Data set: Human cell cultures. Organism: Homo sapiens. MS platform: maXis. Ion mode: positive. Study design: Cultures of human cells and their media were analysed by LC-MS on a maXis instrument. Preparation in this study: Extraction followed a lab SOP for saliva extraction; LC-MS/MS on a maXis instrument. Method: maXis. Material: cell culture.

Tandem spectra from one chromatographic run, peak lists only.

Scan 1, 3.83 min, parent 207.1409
{95.086, 172}
{113.128, 53}
{144.090, 231}
{147.116, 269}
{184.984, 151}
{207.143, 1000}

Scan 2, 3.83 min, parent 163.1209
{99.064, 625}
{125.991, 1000}
{127.089, 364}
{145.101, 670}

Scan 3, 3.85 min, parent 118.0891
{118.085, 1000}

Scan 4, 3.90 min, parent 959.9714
{140.065, 258}
{178.023, 555}
{185.093, 437}
{187.146, 323}
{212.142, 262}
{321.091, 310}
{352.200, 450}
{355.186, 292}
{366.933, 371}
{380.180, 454}
{480.485, 371}
{522.804, 319}
{564.275, 258}
{602.299, 349}
{604.106, 258}
{616.399, 319}
{622.012, 288}
{681.782, 297}
{696.854, 301}
{754.880, 716}
{948.475, 782}
{955.675, 1000}

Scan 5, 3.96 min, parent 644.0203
{259.829, 764}
{266.987, 549}
{387.145, 745}
{390.143, 686}
{412.826, 363}
{436.039, 353}
{447.904, 608}
{455.895, 706}
{480.903, 804}
{481.475, 520}
{539.006, 196}
{550.079, 853}
{567.855, 461}
{587.289, 1000}
{602.005, 284}
{623.887, 510}

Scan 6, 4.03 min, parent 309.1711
{80.948, 104}
{139.160, 157}
{195.097, 79}
{247.057, 31}
{269.110, 87}
{273.001, 98}
{293.197, 65}
{293.267, 16}
{294.038, 26}
{307.154, 99}
{309.167, 1000}

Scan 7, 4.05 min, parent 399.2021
{163.141, 134}
{167.026, 118}
{169.049, 134}
{170.080, 192}
{185.038, 155}
{209.142, 125}
{267.943, 116}
{297.175, 153}
{297.304, 169}
{310.136, 132}
{351.964, 76}
{355.221, 167}
{361.274, 88}
{363.189, 167}
{365.197, 141}
{397.079, 104}
{399.200, 1000}

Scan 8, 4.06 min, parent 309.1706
{140.017, 505}
{159.046, 631}
{200.858, 1000}
{215.040, 126}
{233.195, 667}
{251.119, 604}
{267.153, 856}
{291.127, 135}
{293.204, 406}
{301.171, 586}

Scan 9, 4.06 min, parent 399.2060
{131.979, 287}
{141.093, 39}
{165.093, 51}
{187.003, 189}
{211.091, 108}
{280.157, 210}
{291.108, 225}
{347.073, 210}
{359.250, 129}
{366.998, 201}
{377.000, 311}
{378.005, 219}
{383.138, 240}
{397.181, 234}
{399.201, 1000}

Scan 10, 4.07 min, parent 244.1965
{90.953, 111}
{173.128, 157}
{180.178, 99}
{181.165, 121}
{209.161, 122}
{226.154, 98}
{226.182, 1000}
{226.753, 48}
{227.172, 127}
{227.198, 131}
{244.196, 83}

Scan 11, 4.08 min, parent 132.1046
{86.100, 492}
{87.107, 46}
{100.020, 72}
{132.103, 1000}

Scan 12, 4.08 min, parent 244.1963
{95.084, 152}
{111.118, 107}
{119.090, 89}
{121.099, 123}
{123.042, 230}
{138.129, 132}
{163.145, 31}
{167.965, 123}
{181.119, 134}
{181.168, 101}
{198.184, 186}
{208.174, 92}
{214.992, 141}
{221.996, 154}
{225.208, 98}
{226.179, 1000}
{226.263, 78}
{226.758, 33}
{227.163, 105}
{227.215, 58}

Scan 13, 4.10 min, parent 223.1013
{140.996, 102}
{147.932, 165}
{149.023, 1000}
{150.024, 116}
{167.972, 122}
{168.037, 144}
{198.146, 189}
{200.975, 139}
{205.086, 214}
{212.155, 153}

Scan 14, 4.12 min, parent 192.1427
{100.074, 16}
{119.051, 254}
{120.046, 19}
{146.023, 8}
{154.991, 6}
{163.081, 16}
{175.138, 9}
{185.153, 17}
{192.139, 1000}

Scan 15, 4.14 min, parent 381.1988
{99.084, 730}
{193.978, 742}
{215.163, 1000}
{251.871, 674}
{298.116, 887}
{325.140, 607}
{339.223, 719}
{365.140, 809}
{379.181, 887}

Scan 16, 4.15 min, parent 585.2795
{211.138, 171}
{269.934, 159}
{271.917, 154}
{282.111, 142}
{299.141, 1000}
{301.153, 142}
{302.145, 166}
{313.206, 255}
{361.913, 190}
{374.942, 227}
{379.306, 236}
{393.181, 152}
{406.025, 149}
{412.181, 157}
{431.105, 149}
{432.171, 207}
{485.154, 173}
{501.918, 157}
{509.220, 145}
{550.235, 227}
{569.253, 157}
{585.275, 853}

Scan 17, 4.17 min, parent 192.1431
{97.994, 263}
{151.976, 196}
{168.975, 354}
{192.140, 1000}

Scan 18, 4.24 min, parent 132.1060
{86.097, 336}
{113.965, 46}
{114.055, 86}
{132.103, 1000}

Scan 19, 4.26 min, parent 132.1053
{86.098, 527}
{87.727, 58}
{113.970, 154}
{114.814, 13}
{132.104, 1000}

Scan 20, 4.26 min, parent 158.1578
{102.094, 113}
{103.593, 21}
{116.076, 114}
{158.155, 1000}

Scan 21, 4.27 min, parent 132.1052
{86.084, 195}
{86.100, 983}
{87.101, 230}
{113.965, 143}
{132.104, 1000}

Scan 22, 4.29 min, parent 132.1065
{86.098, 692}
{86.312, 30}
{99.532, 136}
{100.514, 150}
{113.965, 139}
{132.103, 1000}

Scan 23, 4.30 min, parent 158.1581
{102.090, 248}
{139.075, 279}
{140.034, 177}
{140.110, 189}
{158.156, 1000}

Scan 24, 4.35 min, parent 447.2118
{93.033, 67}
{119.089, 89}
{133.066, 1000}
{134.073, 77}
{243.076, 64}
{277.150, 91}
{279.126, 204}
{291.146, 48}
{294.170, 67}
{297.132, 341}
{311.122, 99}
{359.032, 62}
{385.022, 61}
{389.834, 58}
{408.023, 21}
{409.228, 57}
{413.148, 68}
{429.185, 197}
{430.196, 51}
{431.775, 57}

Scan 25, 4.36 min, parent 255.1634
{97.103, 148}
{110.107, 130}
{135.074, 96}
{137.059, 95}
{141.158, 81}
{151.092, 118}
{151.152, 78}
{167.150, 176}
{174.068, 115}
{179.102, 115}
{181.085, 87}
{191.132, 76}
{193.164, 198}
{195.136, 1000}
{195.184, 186}
{195.208, 92}
{196.139, 152}
{197.135, 116}
{215.963, 74}
{237.148, 139}
{248.922, 68}
{255.160, 974}

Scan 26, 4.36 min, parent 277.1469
{164.993, 1000}
{175.142, 990}
{206.118, 632}
{218.098, 895}
{219.122, 590}
{225.116, 695}
{254.960, 453}

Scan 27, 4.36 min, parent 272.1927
{184.876, 124}
{193.160, 155}
{195.139, 433}
{209.154, 32}
{219.146, 82}
{236.956, 76}
{237.190, 171}
{250.961, 37}
{253.187, 115}
{255.160, 1000}

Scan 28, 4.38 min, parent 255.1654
{152.876, 168}
{159.083, 144}
{167.142, 138}
{179.106, 109}
{191.147, 107}
{195.102, 190}
{195.137, 1000}
{195.166, 44}
{196.148, 120}
{197.144, 131}
{228.012, 118}
{237.097, 79}
{239.120, 31}

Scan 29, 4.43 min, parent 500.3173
{126.020, 97}
{162.138, 116}
{201.158, 169}
{231.172, 60}
{274.119, 75}
{289.100, 55}
{339.256, 63}
{343.185, 71}
{354.192, 66}
{355.176, 75}
{365.890, 53}
{382.220, 88}
{397.225, 63}
{423.197, 110}
{441.154, 146}
{464.285, 1000}
{465.287, 521}
{466.274, 135}
{482.302, 136}
{482.347, 119}
{483.294, 108}
{485.292, 61}

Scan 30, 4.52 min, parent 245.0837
{112.097, 279}
{167.970, 252}
{169.107, 150}
{181.161, 260}
{209.007, 115}
{227.008, 169}
{245.080, 1000}
